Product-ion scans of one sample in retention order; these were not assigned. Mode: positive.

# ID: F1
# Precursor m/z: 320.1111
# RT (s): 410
# m/e	I(rel)
154.1157	0.03
161.9797	0.16
190.0168	0.08
272.0824	0.07
282.0406	0.03
283.0731	0.03
287.0512	0.05
287.9192	0.05
288.7057	0.05
290.0710	1.00
291.1096	0.12
300.2912	0.05
301.0892	0.09
301.7205	0.03

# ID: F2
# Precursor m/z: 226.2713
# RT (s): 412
# m/e	I(rel)
121.1609	0.13
147.0219	0.10
165.0377	0.45
166.0303	0.16
180.2022	1.00
181.1201	0.06
183.1528	0.27
193.1377	0.06
200.9572	0.06
207.0051	0.17
208.0858	0.40
208.9286	0.17
209.1836	0.15
226.2699	0.25

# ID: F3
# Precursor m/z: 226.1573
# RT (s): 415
# m/e	I(rel)
120.9831	0.54
126.0220	0.16
152.0221	0.14
164.9500	1.00
178.0530	0.20
181.0219	0.13
182.9281	0.12
189.0860	0.16
200.7802	0.31
200.9880	0.35
207.0658	0.31
207.8593	0.57
208.1667	0.55
223.9631	0.15

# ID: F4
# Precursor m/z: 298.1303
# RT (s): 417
# m/e	I(rel)
153.0610	0.04
180.0421	0.67
182.0399	0.03
213.1666	0.02
252.0889	0.01
255.9597	0.01
262.1345	0.03
266.1097	0.01
273.7920	0.01
278.2109	0.05
279.0075	0.04
280.0501	1.00
280.9664	0.02

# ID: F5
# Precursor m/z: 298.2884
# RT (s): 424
# m/e	I(rel)
153.0599	0.04
180.0252	0.53
181.0930	0.01
182.0417	0.03
219.0762	0.01
230.1510	0.01
238.1089	0.01
249.0551	0.01
252.1247	0.01
280.0480	1.00
280.8008	0.02
281.1538	0.04

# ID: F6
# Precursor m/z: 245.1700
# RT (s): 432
# m/e	I(rel)
120.0667	1.00
172.9859	0.11
174.0529	0.16
199.1123	0.14
201.0250	0.14
202.9855	0.14
203.1734	0.17
208.0531	0.14
215.1211	0.92
217.1094	0.81
225.0741	0.36
226.1039	0.26
227.0786	0.14
227.9277	0.14

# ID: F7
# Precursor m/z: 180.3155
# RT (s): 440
# m/e	I(rel)
119.9572	0.97
122.9595	0.19
132.1465	0.16
137.8342	0.19
147.9907	0.42
149.8970	0.28
153.1628	0.47
159.0219	0.28
160.8906	1.00
161.0852	0.34

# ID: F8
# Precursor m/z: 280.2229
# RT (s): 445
# m/e	I(rel)
119.9819	0.04
148.0618	0.02
150.0350	0.03
153.0409	0.10
160.0701	0.03
180.0366	1.00
182.0850	0.14
189.0363	0.02
207.1817	0.02
230.0021	0.04
248.0792	0.03
249.0159	0.03
252.0674	0.06
262.1094	0.03

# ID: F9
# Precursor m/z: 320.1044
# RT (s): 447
# m/e	I(rel)
161.9591	0.25
190.0233	0.06
199.1099	0.04
272.1839	0.06
282.1764	0.05
282.9971	0.03
288.0872	0.03
290.0893	1.00
291.1108	0.05
294.9346	0.03
295.8052	0.03
296.9754	0.03
300.2598	0.11
301.1740	0.05

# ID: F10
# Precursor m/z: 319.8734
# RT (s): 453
# m/e	I(rel)
151.1195	0.03
161.9532	0.23
190.0283	0.13
272.1143	0.06
276.7192	0.03
282.3283	0.04
283.1181	0.06
288.9904	0.09
290.0766	1.00
291.0953	0.08
299.8407	0.05
300.2139	0.10
300.9839	0.06
301.1794	0.04

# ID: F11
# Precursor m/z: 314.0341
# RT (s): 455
# m/e	I(rel)
121.0708	0.19
123.0548	0.17
133.0753	0.22
143.1141	0.28
148.0057	0.69
168.0084	0.43
216.0528	0.23
269.1056	0.23
269.9345	0.26
280.9561	0.24
288.3224	0.21
294.0947	0.19
295.1416	0.26
296.3008	1.00

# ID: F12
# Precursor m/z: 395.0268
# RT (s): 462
# m/e	I(rel)
243.0434	0.22
268.1595	0.28
269.1099	0.21
289.1788	0.20
291.1571	0.20
317.1777	0.16
333.1649	0.27
334.1326	0.22
335.1161	1.00
336.0819	0.20
349.1968	0.19
352.0334	0.18
375.2020	0.20
377.1964	0.45

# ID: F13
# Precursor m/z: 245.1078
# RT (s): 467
# m/e	I(rel)
120.0500	1.00
172.9812	0.37
177.1155	0.18
186.1766	0.31
201.9901	0.33
215.0581	0.78
216.0567	0.39
217.0583	0.75
225.0475	0.68
226.0982	0.21
227.0236	0.31
227.1980	0.21
227.8092	0.20
228.0916	0.19

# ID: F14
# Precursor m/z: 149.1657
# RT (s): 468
# m/e	I(rel)
106.1156	0.15
129.0071	0.74
130.9538	1.00
131.9885	0.04

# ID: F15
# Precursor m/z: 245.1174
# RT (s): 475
# m/e	I(rel)
120.1467	1.00
135.0134	0.18
163.1469	0.18
173.0515	0.30
175.0845	0.14
183.0532	0.16
184.2282	0.16
189.1741	0.20
204.8802	0.23
215.1833	0.55
215.9828	0.22
216.2193	0.12
217.1138	0.68
226.1055	0.73

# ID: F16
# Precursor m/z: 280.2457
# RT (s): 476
# m/e	I(rel)
148.0466	0.05
153.0392	0.11
168.0113	0.04
180.0341	1.00
182.0150	0.11
230.9798	0.04
243.1415	0.04
248.0949	0.05
249.0725	0.04
252.1455	0.05
261.1790	0.05
262.0551	0.05
263.2098	0.04
275.9866	0.04

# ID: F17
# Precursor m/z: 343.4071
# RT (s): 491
# m/e	I(rel)
240.1471	1.00
241.2008	0.17
244.9778	0.22
251.0020	0.04
283.1789	0.04
298.1683	0.16
299.0311	0.07
316.9365	0.05
322.9348	0.04
323.7463	0.04
324.0647	0.08
325.2322	0.07
326.0809	0.08
340.7031	0.05

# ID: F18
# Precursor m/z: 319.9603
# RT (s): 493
# m/e	I(rel)
161.9975	0.26
189.9441	0.15
267.0901	0.04
281.8732	0.06
282.2737	0.17
282.8992	0.06
283.1886	0.05
290.0524	1.00
291.1240	0.14
298.1468	0.04
300.2252	0.25
301.2139	0.21
301.9232	0.05
304.3670	0.04

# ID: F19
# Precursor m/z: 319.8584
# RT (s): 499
# m/e	I(rel)
161.9502	0.15
190.0100	0.13
253.9896	0.05
272.0280	0.07
282.2558	0.14
282.9870	0.03
289.1205	0.04
290.0643	1.00
290.7552	0.05
291.0627	0.06
299.8609	0.05
300.1990	0.26
301.1255	0.09
301.9958	0.03

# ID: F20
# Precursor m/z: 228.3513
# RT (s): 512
# m/e	I(rel)
167.0506	1.00
170.9902	0.14
181.0725	0.20
183.0237	0.26
183.2183	0.13
191.1088	0.29
193.1782	0.13
199.1155	0.27
207.9591	0.11
209.1008	0.86
211.0216	0.11
215.1780	0.15
223.8966	0.14
225.7715	0.11

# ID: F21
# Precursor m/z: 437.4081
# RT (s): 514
# m/e	I(rel)
209.0243	0.15
303.1099	1.00
310.9779	0.18
317.1513	0.16
339.0479	0.21
350.8922	0.22
365.2781	0.16
376.9431	0.15
391.9890	0.18
409.0630	0.21
415.0625	0.13
415.4797	0.14
418.9975	0.16
421.1500	0.21

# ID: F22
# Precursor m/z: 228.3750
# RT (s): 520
# m/e	I(rel)
115.8970	0.13
125.0222	0.24
127.1151	0.11
148.8969	0.13
163.1780	0.22
167.0106	1.00
177.1155	0.13
183.0817	0.76
183.9278	0.13
191.0833	0.23
192.1284	0.19
208.1446	0.15
209.1158	0.90
210.1785	0.11

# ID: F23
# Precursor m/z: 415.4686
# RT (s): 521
# m/e	I(rel)
119.0707	1.00
120.0508	0.09
127.0299	0.08
133.0668	0.11
247.0139	0.11
258.9679	0.06
276.8967	0.07
277.0866	0.09
295.0467	0.19
394.8149	0.04
396.0912	0.04
397.1266	0.19
397.3209	0.05
398.1826	0.06

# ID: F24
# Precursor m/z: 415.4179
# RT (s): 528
# m/e	I(rel)
119.0763	1.00
120.0341	0.16
127.0328	0.07
133.0715	0.17
150.9812	0.04
246.9408	0.07
250.9906	0.05
258.9806	0.04
277.0318	0.10
279.0852	0.07
279.9834	0.04
295.1054	0.29
397.1213	0.21
398.1529	0.04

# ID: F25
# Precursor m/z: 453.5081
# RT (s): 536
# m/e	I(rel)
197.2049	0.60
281.8633	0.72
319.0849	0.62
325.9498	0.58
365.9438	0.55
378.1071	0.60
382.0354	0.97
406.2483	0.54
417.7094	0.73
422.4037	0.80
422.8810	0.53
424.0449	0.53
435.2661	1.00
447.6795	0.54

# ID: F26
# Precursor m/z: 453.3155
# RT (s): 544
# m/e	I(rel)
320.0590	0.61
392.9390	0.66
407.1343	0.67
413.2277	0.47
426.8702	0.50
430.7645	0.60
431.0930	0.70
433.2447	0.65
433.7550	0.66
434.1060	0.67
435.0782	1.00
435.2760	0.53
436.1945	0.69
437.3409	0.51

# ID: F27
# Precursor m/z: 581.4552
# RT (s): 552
# m/e	I(rel)
255.0939	0.25
305.1340	1.00
375.2207	0.90
376.1779	0.20
391.1586	0.21
425.1788	0.55
437.1949	0.94
438.1851	0.28
452.0806	0.19
490.2126	0.21
505.0254	0.19
562.2416	0.29
563.0508	0.25
564.1790	0.35

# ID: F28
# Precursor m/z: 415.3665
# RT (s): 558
# m/e	I(rel)
115.0292	0.03
117.0490	0.03
119.0767	1.00
120.1058	0.15
127.0582	0.11
133.0508	0.15
246.9589	0.06
277.0394	0.09
278.1011	0.04
279.1473	0.09
295.0383	0.28
295.9940	0.06
296.1677	0.02
397.1349	0.17

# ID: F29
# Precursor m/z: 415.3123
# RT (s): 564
# m/e	I(rel)
117.0503	0.05
119.0884	1.00
120.1352	0.04
127.0013	0.04
133.1120	0.14
246.8297	0.04
251.2225	0.04
277.0486	0.10
279.0884	0.09
295.0502	0.22
296.0863	0.05
397.1246	0.12
398.1672	0.04
409.2720	0.04

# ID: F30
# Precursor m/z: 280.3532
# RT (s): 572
# m/e	I(rel)
123.0766	0.05
153.0851	0.11
175.0879	0.05
180.0145	1.00
181.9825	0.12
189.1543	0.05
205.0359	0.09
221.0510	0.05
223.0030	0.06
245.2095	0.05
248.0896	0.07
249.1094	0.07
260.1689	0.05
263.2723	0.09

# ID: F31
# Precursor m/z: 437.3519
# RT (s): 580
# m/e	I(rel)
303.0858	1.00
303.9329	0.10
311.1135	0.21
339.1457	0.26
377.1657	0.12
409.2803	0.14
410.2177	0.17
413.1792	0.11
414.6797	0.13
417.2840	0.12
418.0136	0.12
419.0945	0.12
419.8077	0.22
420.3073	0.13

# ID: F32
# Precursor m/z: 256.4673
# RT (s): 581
# m/e	I(rel)
100.1151	0.20
144.1782	0.14
157.8969	0.18
201.1784	0.22
213.0117	0.96
219.2469	0.15
227.9597	0.19
231.7597	0.23
233.8302	0.88
237.1722	1.00
237.9625	0.69
241.8966	0.19
253.3024	0.21
254.8262	0.31

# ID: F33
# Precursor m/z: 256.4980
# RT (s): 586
# m/e	I(rel)
123.1224	0.27
158.1469	0.17
163.1157	0.14
196.9905	0.32
211.9917	0.14
212.9906	0.92
219.1473	0.53
231.8445	0.32
232.7809	0.17
233.7979	1.00
236.9599	0.34
237.2717	0.42
237.9593	0.21
240.1304	0.19

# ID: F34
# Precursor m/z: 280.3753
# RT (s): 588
# m/e	I(rel)
120.0222	0.07
133.0537	0.07
147.9917	0.09
153.0493	0.13
168.0296	0.04
179.9991	1.00
182.0859	0.12
230.0288	0.07
245.2090	0.05
249.0382	0.07
252.1324	0.06
261.2294	0.05
262.0200	0.04
263.1805	0.05

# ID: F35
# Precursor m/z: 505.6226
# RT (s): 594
# m/e	I(rel)
255.1183	0.01
299.1417	0.60
300.1738	0.11
348.1207	0.08
349.1090	1.00
350.1216	0.18
351.0992	0.04

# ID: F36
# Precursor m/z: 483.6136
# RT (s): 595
# m/e	I(rel)
227.0417	0.13
277.1650	1.00
277.2958	0.10
278.1416	0.10
279.1910	0.09
315.0837	0.10
321.1842	0.52
339.1979	0.23
365.1874	0.26
371.1378	0.10
383.2656	0.26
409.2800	0.13
427.2491	0.81
428.2583	0.16

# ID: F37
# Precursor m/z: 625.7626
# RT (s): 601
# m/e	I(rel)
192.9843	0.04
229.0165	0.04
262.9699	0.05
299.1489	0.06
348.0737	0.04
349.0996	1.00
350.1570	0.21
351.1636	0.11
419.1684	0.57
420.2356	0.15
468.1375	0.05
469.1427	0.57
470.0983	0.11
471.0723	0.03

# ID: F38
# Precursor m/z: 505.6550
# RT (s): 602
# m/e	I(rel)
299.1492	0.57
300.1266	0.11
301.1445	0.03
348.0999	0.09
349.1309	1.00
350.1459	0.14
386.1999	0.04
427.4615	0.03
447.7177	0.04
462.9726	0.03
465.9606	0.03
485.8812	0.03
487.0141	0.03
487.2410	0.04

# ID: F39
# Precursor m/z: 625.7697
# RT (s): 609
# m/e	I(rel)
299.1022	0.11
349.1358	1.00
350.1406	0.10
351.1495	0.08
393.1299	0.21
419.1671	0.85
420.1636	0.12
421.1198	0.11
469.1284	0.41
471.1634	0.08
596.7407	0.06
606.3271	0.06
606.9630	0.07
608.9564	0.07

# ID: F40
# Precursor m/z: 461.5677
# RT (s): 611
# m/e	I(rel)
211.1584	0.04
255.1341	0.35
261.0786	0.45
273.1166	0.10
304.1742	0.09
305.1128	1.00
306.1038	0.14
307.0703	0.09
320.0851	0.22
403.2097	0.04
419.0287	0.04
442.1936	0.06
444.1484	0.05
449.5271	0.04

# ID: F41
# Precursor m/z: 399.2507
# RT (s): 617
# m/e	I(rel)
199.0342	0.47
200.0172	0.03
239.9650	0.05
296.3034	0.18
299.1265	1.00
300.1478	0.11
305.9766	0.02
318.9728	0.02
327.3194	0.02
375.2604	0.02
379.1506	0.04
380.2420	0.02
381.1142	0.02
388.3627	0.02

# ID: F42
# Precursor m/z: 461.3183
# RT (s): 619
# m/e	I(rel)
192.9875	0.13
229.1263	0.06
255.0804	0.33
256.0510	0.07
299.1385	0.15
304.0685	0.09
305.1275	0.68
306.0768	0.09
320.0792	0.21
348.1371	0.06
349.0991	1.00
350.1040	0.22
351.0441	0.11
459.3039	0.06

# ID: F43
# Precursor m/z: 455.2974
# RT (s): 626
# m/e	I(rel)
263.0977	0.82
311.0774	0.36
409.1072	0.40
410.9142	0.36
413.1199	0.35
414.2587	0.50
419.1404	1.00
427.9601	0.34
428.7329	0.36
429.3937	0.38
435.9580	0.43
436.3676	0.40
437.3815	0.40
438.2088	0.35

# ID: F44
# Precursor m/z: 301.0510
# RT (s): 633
# m/e	I(rel)
165.9287	0.11
180.0432	0.17
181.0177	0.19
184.0208	0.06
206.8829	0.07
218.2717	0.07
240.0218	0.04
245.0085	0.23
256.9904	0.04
275.8381	0.07
281.0675	1.00
281.9445	0.16
282.2088	0.05
283.1499	0.18

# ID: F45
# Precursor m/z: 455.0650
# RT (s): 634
# m/e	I(rel)
249.1380	0.41
337.8441	0.35
397.1992	0.36
412.1481	0.34
415.0341	0.35
427.8752	0.37
428.3391	0.69
428.9895	0.41
435.3690	1.00
435.8983	0.43
436.9621	0.41
437.2563	0.45
438.2345	0.38
453.3366	0.39

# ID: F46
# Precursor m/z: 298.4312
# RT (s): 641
# m/e	I(rel)
137.1155	0.02
139.0909	0.02
148.0155	0.02
153.0054	0.02
158.1223	0.13
180.0258	0.56
181.0304	0.02
182.0246	0.04
256.8967	0.01
273.7917	0.03
279.1892	0.10
280.0657	1.00
280.9023	0.03
281.0992	0.04

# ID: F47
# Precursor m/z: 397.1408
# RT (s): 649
# m/e	I(rel)
119.1061	1.00
132.9976	0.09
157.0791	0.12
183.0485	0.08
199.0249	0.23
245.1398	0.13
263.0235	0.35
264.0251	0.13
293.2828	0.08
327.3528	0.07
335.1556	0.08
337.1624	0.08
350.1337	0.08
377.2169	0.10

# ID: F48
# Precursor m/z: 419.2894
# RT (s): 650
# m/e	I(rel)
171.0640	0.16
261.0462	0.50
261.3143	0.10
285.0503	1.00
286.0423	0.28
293.1382	0.40
320.0809	0.15
327.0845	0.11
359.1605	0.14
389.2321	0.11
391.6622	0.14
400.4020	0.10
400.8216	0.13
401.1951	0.29

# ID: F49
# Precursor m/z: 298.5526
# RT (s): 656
# m/e	I(rel)
113.0553	0.06
180.0607	0.37
181.1028	0.23
183.0530	0.13
193.1160	0.47
208.2089	0.17
279.1151	0.11
279.8209	1.00
280.0333	0.91
280.7555	0.62

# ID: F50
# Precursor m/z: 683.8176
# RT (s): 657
# m/e	I(rel)
243.0687	0.09
271.1331	0.10
287.1191	0.10
331.1367	0.10
332.0999	0.06
391.1695	0.12
419.1748	0.39
463.2282	0.09
557.2389	0.35
558.1838	0.08
597.2333	1.00
598.2230	0.29
599.2255	0.08
611.2418	0.08

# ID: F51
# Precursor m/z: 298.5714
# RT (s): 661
# m/e	I(rel)
148.0069	0.03
174.0531	0.03
180.0037	0.65
181.0800	0.06
182.0795	0.05
262.1267	0.06
267.1783	0.04
276.0219	0.04
279.0507	0.09
279.3021	0.09
280.0247	1.00
280.2475	0.10
280.7809	0.05
281.0074	0.04

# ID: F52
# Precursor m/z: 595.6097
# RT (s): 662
# m/e	I(rel)
199.0647	0.13
227.0600	0.07
243.1292	0.14
257.1071	0.07
271.0754	0.27
287.0823	0.21
303.2039	0.09
331.1621	0.42
347.1442	0.14
375.2221	0.15
469.1799	0.91
470.1574	0.08
509.2375	1.00
510.2206	0.15

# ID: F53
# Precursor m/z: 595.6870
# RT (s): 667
# m/e	I(rel)
243.1410	0.15
271.1170	0.15
303.2050	0.12
331.0825	0.15
375.1546	0.15
431.8062	0.18
467.1670	0.14
469.2242	1.00
471.3144	0.19
509.2087	0.26
509.4592	0.13
510.2562	0.13
577.8200	0.20
586.8969	0.17

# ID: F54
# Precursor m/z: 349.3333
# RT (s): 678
# m/e	I(rel)
139.0845	0.23
196.0457	0.14
211.0220	0.14
215.1167	0.70
304.1833	1.00
304.3037	0.17
306.2172	0.14
308.1358	0.12
311.1388	0.18
318.2095	0.13
321.3348	0.11
327.9872	0.13
329.3269	0.14
330.1013	0.17

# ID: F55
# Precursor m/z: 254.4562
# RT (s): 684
# m/e	I(rel)
107.0891	0.05
109.1054	0.12
121.1094	0.12
123.1199	0.10
125.0781	0.07
135.1011	0.18
137.1506	0.11
142.0767	0.05
149.1082	0.19
163.1391	0.15
177.1308	0.07
219.1963	1.00
220.2100	0.07
237.1711	0.74

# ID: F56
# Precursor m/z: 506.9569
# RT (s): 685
# m/e	I(rel)
192.9006	0.09
299.1399	0.85
300.0679	0.17
301.1342	0.07
349.1035	1.00
350.1269	0.20
351.1353	0.09
381.1144	0.08
421.1548	0.09
445.8007	0.08
460.7638	0.06
465.0138	0.06
486.9068	0.07
488.3670	0.06

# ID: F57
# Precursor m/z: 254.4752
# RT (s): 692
# m/e	I(rel)
100.1106	0.05
107.0700	0.05
109.0981	0.13
123.1145	0.08
125.1620	0.07
135.0671	0.20
137.1385	0.07
149.1231	0.19
163.1820	0.17
167.1320	0.09
170.1384	0.05
184.1048	0.05
219.1794	1.00
237.1790	0.62

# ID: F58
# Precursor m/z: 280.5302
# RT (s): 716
# m/e	I(rel)
149.0997	0.08
161.1223	0.07
163.1318	0.05
175.1216	0.09
180.0245	0.38
181.0185	0.04
182.0571	0.07
189.1546	0.07
196.1079	0.04
221.1047	0.04
245.1876	0.73
246.2056	0.18
263.1841	1.00
264.1599	0.14

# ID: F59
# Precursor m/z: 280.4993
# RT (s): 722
# m/e	I(rel)
148.0511	0.08
149.0894	0.13
153.0661	0.09
163.0565	0.11
175.1726	0.10
179.1312	0.10
180.0224	1.00
182.0792	0.26
230.1140	0.09
245.1942	0.82
249.0900	0.10
262.2236	0.12
263.2017	0.94
264.1909	0.16

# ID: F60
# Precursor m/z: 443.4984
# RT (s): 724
# m/e	I(rel)
167.9909	0.14
261.0438	1.00
272.1469	0.09
311.2016	0.30
314.6758	0.10
343.8462	0.09
385.2310	0.08
392.4281	0.08
400.7524	0.09
409.3474	0.13
424.3081	0.29
424.6630	0.28
427.3245	0.12
428.2348	0.12

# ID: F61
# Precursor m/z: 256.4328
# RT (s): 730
# m/e	I(rel)
100.0673	0.07
102.0899	1.00
107.0382	0.06
114.0771	0.05
116.1113	0.42
130.1600	0.25
144.0753	0.23
149.0373	0.07
158.1023	0.10
172.1807	0.14
186.2148	0.23
200.1405	0.13
214.2245	0.10
219.1478	0.05

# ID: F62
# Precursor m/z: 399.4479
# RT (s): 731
# m/e	I(rel)
217.0880	0.45
239.8700	0.73
286.9669	1.00
311.9016	0.31
312.1194	0.45
327.2880	0.41
339.1009	0.33
352.3271	0.68
357.1634	0.78
358.0642	0.57
380.3434	0.48
381.0482	0.30
382.3504	0.39
396.0596	0.34

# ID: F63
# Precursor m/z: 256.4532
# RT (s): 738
# m/e	I(rel)
102.0721	1.00
103.0725	0.14
111.1016	0.12
116.1095	0.48
121.1392	0.09
130.1196	0.20
143.9944	0.13
149.1430	0.11
158.1472	0.09
181.0382	0.11
212.7750	0.12
213.1445	0.08
233.7551	0.14
237.2408	0.47

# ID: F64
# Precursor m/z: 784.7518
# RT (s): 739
# m/e	I(rel)
614.6731	0.07
643.5139	1.00
643.7007	0.13
644.4788	0.39
645.3980	0.07
736.2494	0.11
738.6885	0.08
747.3447	0.08
765.2634	0.09
765.5612	0.10
766.6583	0.08
779.4749	0.39
780.5587	0.19
781.2613	0.06

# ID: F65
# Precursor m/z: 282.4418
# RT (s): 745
# m/e	I(rel)
107.1342	0.08
109.1403	0.09
121.1583	0.10
135.1360	0.16
149.1380	0.18
151.1568	0.09
163.1318	0.11
165.1804	0.06
177.1186	0.07
191.1563	0.09
247.2355	1.00
248.2131	0.17
265.1846	0.97
266.2011	0.16

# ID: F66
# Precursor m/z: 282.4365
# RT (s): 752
# m/e	I(rel)
109.1140	0.10
111.1373	0.07
121.0954	0.09
123.1597	0.10
135.1241	0.19
149.1462	0.17
151.1732	0.07
163.1494	0.19
177.1365	0.11
191.1671	0.10
247.2125	1.00
248.2529	0.22
265.2225	0.86
266.2321	0.14

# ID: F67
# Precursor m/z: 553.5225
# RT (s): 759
# m/e	I(rel)
259.0219	0.09
285.1308	0.09
313.2473	0.32
320.2092	0.06
353.1675	0.09
371.1419	0.17
419.1449	1.00
420.1526	0.24
480.3343	0.10
490.9782	0.07
491.2741	0.16
511.7174	0.07
529.7097	0.07
536.1022	0.10

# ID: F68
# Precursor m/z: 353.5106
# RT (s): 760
# m/e	I(rel)
160.9281	0.34
165.0525	0.08
208.1463	0.17
223.0832	0.03
226.7397	0.24
235.1764	0.16
241.1469	1.00
284.9908	0.12
301.3027	0.14
319.2104	0.56
320.2092	0.12
336.3260	0.59

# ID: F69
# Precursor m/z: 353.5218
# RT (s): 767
# m/e	I(rel)
118.9487	0.29
176.9776	0.25
297.0884	0.31
311.0849	0.66
331.1495	0.20
333.1818	0.21
334.0595	0.28
335.2686	1.00
342.6810	0.20

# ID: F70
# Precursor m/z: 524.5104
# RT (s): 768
# m/e	I(rel)
270.2260	0.07
313.2624	1.00
314.2670	0.20
327.1109	0.20
331.2109	0.10
357.7216	0.10
359.1992	0.77
359.7097	0.38
360.2031	0.35
360.6865	0.10
477.0865	0.13
479.2244	0.16
507.2129	0.08
508.4797	0.10

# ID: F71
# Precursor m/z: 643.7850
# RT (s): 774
# m/e	I(rel)
337.1481	0.21
359.1832	1.00
360.2193	0.21
363.3172	0.25
462.2613	0.24
475.0683	0.17
557.3943	0.24
579.2931	0.16
580.8922	0.19
597.0283	0.28
598.2306	0.16
607.4508	0.17
625.3293	0.18
627.2722	0.19

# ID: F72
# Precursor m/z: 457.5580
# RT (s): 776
# m/e	I(rel)
227.1675	0.44
261.1064	1.00
283.2778	0.23
320.1124	0.40
376.1615	0.25
413.3487	0.23
418.4413	0.24
420.1943	0.28
435.4153	0.23
435.8027	0.28
436.7786	0.23
437.3004	0.26
439.2636	0.51
448.4934	0.35

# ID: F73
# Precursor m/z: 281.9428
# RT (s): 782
# m/e	I(rel)
109.1036	0.09
121.0768	0.07
135.1101	0.11
149.1148	0.12
153.0183	0.15
163.1495	0.10
177.1115	0.09
180.0028	1.00
181.1020	0.07
182.0340	0.07
191.1503	0.07
247.2060	0.72
248.0921	0.08
265.2123	0.57

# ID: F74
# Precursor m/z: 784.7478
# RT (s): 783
# m/e	I(rel)
502.2627	0.06
643.5485	1.00
644.5527	0.53
645.4977	0.11
749.4292	0.06
763.9480	0.05
764.4277	0.07
765.5069	0.13
767.5792	0.09
772.7126	0.06
779.6309	0.05
781.9644	0.06
782.4372	0.22
783.0203	0.12

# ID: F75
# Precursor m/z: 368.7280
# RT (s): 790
# m/e	I(rel)
213.9279	0.15
228.0530	0.62
229.0837	0.27
230.0843	0.75
254.2752	0.46
294.9598	1.00
297.3654	0.46
311.1779	0.18
324.1461	0.13
342.2716	0.63
349.3481	0.37
350.3725	0.56
352.9596	0.52
366.7094	0.48

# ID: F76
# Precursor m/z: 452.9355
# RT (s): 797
# m/e	I(rel)
184.1689	0.05
269.3031	0.01
310.3201	0.12
311.3216	0.03
312.3445	1.00
312.7097	0.02
313.3863	0.24
314.2698	0.02

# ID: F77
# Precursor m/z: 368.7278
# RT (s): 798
# m/e	I(rel)
135.1436	0.54
147.1730	0.73
149.1157	0.88
215.1851	0.68
229.0235	0.54
244.8971	0.95
284.7332	0.86
311.1090	0.68
313.2034	0.59
324.0605	0.65
324.2820	0.90
350.1457	0.65
350.3241	1.00
356.1554	0.81

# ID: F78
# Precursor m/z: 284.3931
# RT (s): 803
# m/e	I(rel)
102.1231	1.00
109.0796	0.09
116.1390	0.39
130.1616	0.17
144.1539	0.13
158.1084	0.21
172.1544	0.12
186.1935	0.15
200.1269	0.17
214.1395	0.17
228.1656	0.21
242.1746	0.13
247.2144	0.12
265.1951	0.18

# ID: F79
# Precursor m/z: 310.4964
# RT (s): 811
# m/e	I(rel)
109.0867	0.11
123.1022	0.09
135.1141	0.16
139.1108	0.07
149.1075	0.14
163.1325	0.11
177.1218	0.09
184.0760	0.07
191.1483	0.09
205.1593	0.07
275.2167	0.97
276.1889	0.18
293.2392	1.00
294.2662	0.22

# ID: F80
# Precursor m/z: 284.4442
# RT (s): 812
# m/e	I(rel)
114.1067	0.11
116.0868	0.25
130.1036	0.28
144.1307	0.20
149.0905	0.11
163.1191	0.15
177.1260	0.18
178.8967	0.10
185.9845	0.14
214.0779	0.13
228.1360	0.11
247.1967	0.87
248.2151	0.35
265.2008	1.00

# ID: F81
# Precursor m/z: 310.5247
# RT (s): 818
# m/e	I(rel)
107.0895	0.07
109.1130	0.10
111.1321	0.10
121.0701	0.10
135.1013	0.11
149.1431	0.18
163.1112	0.14
177.1215	0.11
191.1565	0.11
219.2375	0.07
275.2566	0.99
276.2653	0.21
293.2283	1.00
294.2270	0.14

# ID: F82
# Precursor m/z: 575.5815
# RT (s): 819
# m/e	I(rel)
235.0549	0.47
291.0993	0.73
321.0485	0.18
341.2466	0.33
393.1462	0.39
394.2838	0.19
445.1944	0.68
447.2307	0.16
538.3893	0.43
539.4314	0.22
539.8286	0.39
556.4767	1.00
558.2294	0.22
558.5734	0.30

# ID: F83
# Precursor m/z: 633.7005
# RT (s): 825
# m/e	I(rel)
468.1207	0.01
499.2295	0.05
500.2429	0.02
601.2465	1.00
602.2314	0.37
603.1980	0.13
604.1857	0.01

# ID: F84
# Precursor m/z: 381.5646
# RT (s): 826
# m/e	I(rel)
187.1469	0.92
197.0518	0.10
223.0173	0.06
226.2090	0.31
243.8345	0.26
245.9567	0.22
255.1114	0.62
305.2715	0.25
309.1780	0.33
336.1468	0.58
339.1156	0.51
363.3066	1.00
377.3335	0.11

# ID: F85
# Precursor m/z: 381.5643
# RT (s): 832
# m/e	I(rel)
249.0843	0.47
268.2512	0.28
284.2719	0.26
312.1036	0.28
321.3652	0.23
334.8345	0.20
339.1039	0.68
346.6923	0.26
359.0123	0.33
362.4335	0.22
363.0332	0.45
363.2831	1.00
364.8686	0.21
371.9883	0.17

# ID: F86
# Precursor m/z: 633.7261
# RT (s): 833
# m/e	I(rel)
377.2262	0.03
437.3064	0.02
467.2048	0.03
499.2087	0.09
500.2331	0.02
503.4698	0.03
573.4801	0.03
575.3997	0.02
597.4362	0.04
601.2114	1.00
602.2111	0.42
603.2820	0.17
604.2858	0.03
614.3586	0.03

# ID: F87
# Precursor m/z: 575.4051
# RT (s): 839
# m/e	I(rel)
235.1140	0.13
259.2261	0.09
276.2045	0.15
280.2415	0.25
291.0895	0.16
376.2689	0.10
394.2317	0.08
447.2426	0.19
538.4907	0.52
539.5107	0.19
540.5166	0.08
556.5131	1.00
557.4786	0.44
558.5352	0.17

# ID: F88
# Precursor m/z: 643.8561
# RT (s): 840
# m/e	I(rel)
303.1819	0.37
333.0496	0.33
341.2352	0.24
359.1931	1.00
360.2902	0.25
459.2600	0.23
575.4071	0.39
597.3143	0.43
598.3224	0.26
607.4001	0.23
623.5515	0.76
624.4963	0.45
625.5071	0.29
626.3303	0.33

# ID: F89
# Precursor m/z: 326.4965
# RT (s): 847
# m/e	I(rel)
107.0843	0.01
109.1482	0.01
137.0573	0.01
144.1466	0.01
158.9783	0.02
173.0532	0.01
183.1314	0.01
184.1600	0.08
186.1926	1.00
224.9990	0.02
239.2283	0.02
285.2110	0.01
307.2197	0.10
308.3112	0.09

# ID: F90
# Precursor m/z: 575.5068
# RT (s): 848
# m/e	I(rel)
235.0647	0.15
259.1654	0.19
276.2349	0.12
280.2564	0.31
291.0891	0.09
295.3060	0.41
296.3547	0.10
394.2743	0.08
447.2530	0.19
538.4791	0.60
539.5175	0.14
556.4829	1.00
557.5146	0.63
558.4611	0.15

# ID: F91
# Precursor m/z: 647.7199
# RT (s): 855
# m/e	I(rel)
235.0090	0.11
291.0591	0.09
329.1416	0.17
347.1656	0.19
385.1829	0.28
386.2121	0.07
441.2794	1.00
442.2488	0.28
479.1870	0.05
535.2874	0.06
591.3041	0.66
592.3185	0.20
593.3458	0.05
599.3731	0.05

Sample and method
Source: Fungi
Instrument: amaZon X
Preparation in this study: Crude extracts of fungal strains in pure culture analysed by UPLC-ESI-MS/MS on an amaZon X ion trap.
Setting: root endosphere isolate
Method: UPLC-ESI-MS/MS, amaZon X
Material: crude extract of pure fungal culture
Title: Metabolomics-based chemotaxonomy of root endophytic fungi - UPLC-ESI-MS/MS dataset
